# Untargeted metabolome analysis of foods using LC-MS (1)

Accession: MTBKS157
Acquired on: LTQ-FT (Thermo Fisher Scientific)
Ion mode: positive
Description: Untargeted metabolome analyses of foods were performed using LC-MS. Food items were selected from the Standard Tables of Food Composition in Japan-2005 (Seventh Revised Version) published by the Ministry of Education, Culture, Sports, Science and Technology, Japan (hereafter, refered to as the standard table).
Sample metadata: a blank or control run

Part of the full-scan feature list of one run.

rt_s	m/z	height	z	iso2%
2638	613.799	5.4e3	-	-
2638	424.942	3.1e3	-	-
2644	613.770	5.0e3	-	-
2644	552.395	2.9e3	-	-
2645	690.496	3.3e3	-	-
2647	394.589	3.4e3	-	-
2651	1380.993	3.3e3	-	-
2651	325.210	2.7e3	-	-
2652	424.947	3.1e3	-	-
2654	696.436	5.4e3	1	-
2656	789.175	4.7e3	-	-
2658	690.492	5.2e3	-	-
2658	613.774	5.1e3	-	-
2660	690.539	5.2e3	-	-
2663	613.796	5.3e3	-	-
2667	690.551	3.6e3	-	-
2668	552.441	3.4e3	-	-
2668	424.953	2.6e3	-	-
2670	392.287	4.6e3	-	-
2676	613.818	4.9e3	-	-
2676	394.601	3.1e3	-	-
2677	249.206	3.0e3	-	-
2681	690.505	5.1e3	-	-
2681	613.786	5.0e3	-	-
2681	789.145	3.9e3	-	-
2681	552.410	3.6e3	-	-
2681	394.579	2.7e3	-	-
2685	789.160	3.8e3	-	-
2688	690.553	4.6e3	-	-
2688	613.837	3.1e3	-	-
2688	552.447	2.5e3	-	-
2690	249.206	2.7e3	-	-
2690	394.602	2.7e3	-	-
2692	690.540	5.5e3	-	-
2692	613.816	5.5e3	-	-
2692	789.185	4.1e3	-	-
2692	552.436	3.6e3	-	-
2692	266.232	2.8e3	-	-
2692	740.462	2.7e3	1	-
2695	424.951	3.0e3	-	-
2695	394.598	2.8e3	-	-
2701	613.794	6.2e3	-	-
2701	552.417	4.4e3	-	-
2701	424.940	3.7e3	-	-
2701	394.588	3.7e3	-	-
2701	249.206	2.6e3	-	-
2703	920.689	2.6e3	-	-
2706	690.527	6.2e3	-	-
2706	789.169	4.4e3	-	-
2712	613.804	5.7e3	-	-
2715	690.541	5.7e3	-	-
2715	424.955	3.5e3	-	-
2719	690.502	5.7e3	-	-
2719	613.786	5.3e3	-	-
2719	552.406	3.4e3	-	-
2719	394.579	3.0e3	-	-
2719	424.934	2.8e3	-	-
2723	690.510	5.4e3	-	-
2723	552.413	3.3e3	-	-
2723	249.206	3.1e3	-	-
2726	394.590	3.7e3	-	-
2726	424.941	3.3e3	-	-
2726	460.356	2.7e3	-	-
2728	789.138	3.5e3	-	-
2730	690.485	3.8e3	-	-
2730	613.768	3.7e3	-	-
2732	690.523	6.0e3	-	-
2735	325.210	2.5e3	-	-
2741	1381.013	3.3e3	-	-
2741	920.701	2.8e3	-	-
2742	789.179	4.3e3	-	-
2742	552.426	3.7e3	-	-
2742	394.598	3.3e3	-	-
2742	424.952	3.0e3	-	-
2750	430.243	2.8e3	-	-
2752	392.287	4.6e3	-	-
2755	789.135	4.2e3	-	-
2755	424.930	2.7e3	-	-
2757	613.785	5.5e3	-	-
2757	789.145	3.9e3	-	-
2757	198.185	2.7e3	-	-
2759	325.210	2.5e3	-	-
2765	789.160	4.9e3	-	-
2767	552.416	4.1e3	-	-
2767	424.939	3.5e3	-	-
2767	394.586	3.4e3	-	-
2767	460.348	2.5e3	-	-
2768	613.769	2.6e3	-	-
2778	690.523	4.5e3	-	-
2791	1380.978	3.3e3	-	-
2793	198.185	2.9e3	-	-
2795	789.174	4.4e3	-	-
2795	552.429	4.3e3	-	-
2795	424.948	3.4e3	-	-
2800	460.336	2.5e3	-	-
2802	690.494	6.1e3	-	-
2802	613.775	6.0e3	-	-
2802	789.127	4.3e3	-	-
2802	552.399	4.1e3	-	-
2802	394.573	3.3e3	-	-
